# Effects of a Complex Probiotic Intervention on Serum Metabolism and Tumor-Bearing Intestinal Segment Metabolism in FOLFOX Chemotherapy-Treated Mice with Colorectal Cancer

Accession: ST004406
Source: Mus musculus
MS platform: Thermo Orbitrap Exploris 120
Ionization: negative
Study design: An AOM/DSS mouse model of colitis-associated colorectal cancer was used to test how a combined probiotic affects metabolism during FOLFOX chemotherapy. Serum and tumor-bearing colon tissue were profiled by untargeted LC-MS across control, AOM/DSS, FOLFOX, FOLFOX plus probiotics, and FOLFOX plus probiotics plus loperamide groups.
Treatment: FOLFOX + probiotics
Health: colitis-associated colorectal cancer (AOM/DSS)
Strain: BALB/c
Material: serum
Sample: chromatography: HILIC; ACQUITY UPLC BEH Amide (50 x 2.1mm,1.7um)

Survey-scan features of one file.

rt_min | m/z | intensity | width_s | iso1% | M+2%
3.75 | 652.217 | 4.5e4 | 3 | - | -
3.75 | 588.151 | 4.3e4 | 3 | - | -
3.75 | 353.072 | 4.3e4 | 3 | - | -
3.75 | 485.050 | 4.3e4 | 3 | - | -
3.75 | 189.087 | 4.2e4 | 4 | - | -
3.75 | 202.071 | 4.0e4 | 3 | - | -
3.75 | 163.024 | 4.0e4 | 3 | - | -
3.75 | 403.049 | 3.4e4 | 3 | - | -
3.75 | 734.220 | 3.3e4 | 3 | - | -
3.75 | 142.051 | 3.2e4 | 8 | - | -
3.75 | 257.938 | 3.1e4 | 5 | - | -
3.75 | 229.043 | 2.6e4 | 10 | - | -
3.75 | 105.019 | 2.4e4 | 6 | - | -
3.75 | 116.035 | 2.0e4 | 5 | - | -
3.76 | 89.024 | 1.1e6 | 4 | 3 | -
3.76 | 118.050 | 1.0e6 | 3 | 6 | -
3.76 | 402.163 | 9.9e5 | 3 | 12 | -
3.76 | 318.095 | 9.9e5 | 3 | - | -
3.76 | 171.006 | 9.9e5 | 3 | - | -
3.76 | 104.035 | 8.6e5 | 3 | 3 | -
3.76 | 161.045 | 7.7e5 | 13 | 7 | -
3.76 | 256.094 | 7.6e5 | 3 | - | -
3.76 | 127.051 | 7.0e5 | 3 | 6 | 5
3.76 | 573.218 | 6.9e5 | 3 | - | -
3.76 | 73.029 | 6.0e5 | 3 | - | -
3.76 | 272.085 | 5.9e5 | 3 | 8 | -
3.76 | 428.108 | 4.1e5 | 3 | - | -
3.76 | 227.064 | 4.1e5 | 10 | - | -
3.76 | 253.008 | 3.8e5 | 3 | - | -
3.76 | 167.043 | 3.2e5 | 7 | 6 | -
3.76 | 319.090 | 3.2e5 | 3 | - | -
3.76 | 197.021 | 3.1e5 | 3 | - | -
3.76 | 284.267 | 3.1e5 | 29 | 12 | -
3.76 | 286.101 | 3.1e5 | 3 | 12 | -
3.76 | 103.040 | 3.0e5 | 5 | - | -
3.76 | 99.008 | 2.9e5 | 3 | - | -
3.76 | 103.003 | 2.7e5 | 9 | - | -
3.76 | 282.251 | 2.7e5 | 28 | 14 | -
3.76 | 398.119 | 2.7e5 | 3 | 16 | -
3.76 | 128.035 | 2.5e5 | 3 | - | -
3.76 | 131.046 | 2.5e5 | 3 | - | -
3.76 | 135.029 | 2.1e5 | 4 | - | -
3.76 | 659.265 | 2.1e5 | 3 | - | -
3.76 | 77.054 | 1.8e5 | 2 | - | -
3.76 | 195.050 | 1.5e5 | 4 | - | -
3.76 | 192.988 | 1.4e5 | 3 | - | -
3.76 | 339.056 | 1.4e5 | 3 | - | -
3.76 | 123.902 | 1.4e5 | 4 | - | -
3.76 | 374.121 | 1.4e5 | 2 | - | -
3.76 | 566.169 | 1.2e5 | 3 | - | -
3.76 | 327.232 | 1.2e5 | 27 | 24 | -
3.76 | 74.024 | 1.1e5 | 3 | - | -
3.76 | 741.268 | 1.1e5 | 3 | - | -
3.76 | 112.985 | 1.1e5 | 4 | - | -
3.76 | 274.990 | 1.0e5 | 3 | - | -
3.76 | 88.040 | 1.0e5 | 4 | - | -
3.76 | 241.216 | 8.7e4 | 23 | - | -
3.76 | 120.038 | 8.4e4 | 3 | - | -
3.76 | 257.042 | 8.4e4 | 3 | - | -
3.76 | 102.027 | 7.1e4 | 5 | - | -
3.76 | 224.068 | 6.6e4 | 3 | - | -
3.76 | 94.980 | 6.6e4 | 4 | - | -
3.76 | 133.014 | 6.6e4 | 4 | - | -
3.76 | 78.957 | 6.4e4 | 3 | - | -
3.76 | 168.077 | 6.4e4 | 4 | - | -
3.76 | 506.148 | 6.4e4 | 3 | - | -
3.76 | 154.061 | 6.3e4 | 3 | - | -
3.76 | 187.108 | 6.2e4 | 3 | - | -
3.76 | 125.899 | 6.1e4 | 5 | - | -
3.76 | 114.056 | 5.9e4 | 6 | - | -
3.76 | 113.024 | 5.8e4 | 5 | - | -
3.76 | 338.097 | 5.5e4 | 3 | - | -
3.76 | 111.020 | 5.4e4 | 5 | - | -
3.76 | 413.104 | 5.4e4 | 4 | - | -
3.76 | 221.154 | 5.4e4 | 5 | - | -
3.76 | 165.040 | 5.3e4 | 4 | - | -
3.76 | 200.032 | 5.3e4 | 3 | - | -
3.76 | 356.993 | 5.3e4 | 3 | - | -
3.76 | 570.214 | 5.0e4 | 3 | - | -
3.76 | 648.172 | 4.9e4 | 3 | - | -
3.76 | 329.086 | 4.9e4 | 4 | - | -
3.76 | 98.024 | 4.7e4 | 4 | - | -
3.76 | 109.040 | 4.6e4 | 3 | - | -
3.76 | 586.084 | 4.6e4 | 3 | - | -
3.76 | 562.125 | 4.4e4 | 3 | - | -
3.76 | 241.043 | 4.4e4 | 4 | - | -
3.76 | 420.103 | 4.3e4 | 3 | - | -
3.76 | 474.104 | 4.1e4 | 3 | - | -
3.76 | 291.130 | 4.1e4 | 3 | - | -
3.76 | 90.009 | 4.0e4 | 4 | - | -
3.76 | 71.013 | 3.9e4 | 3 | - | -
3.76 | 87.008 | 3.8e4 | 4 | - | -
3.76 | 174.992 | 3.7e4 | 8 | - | -
3.76 | 75.008 | 3.5e4 | 3 | - | -
3.76 | 504.082 | 3.4e4 | 3 | - | -
3.76 | 173.092 | 3.4e4 | 6 | - | -
3.76 | 338.983 | 2.7e4 | 3 | - | -
3.76 | 85.029 | 2.6e4 | 6 | - | -
3.76 | 155.034 | 2.5e4 | 10 | - | -
3.76 | 245.113 | 2.4e4 | 3 | - | -
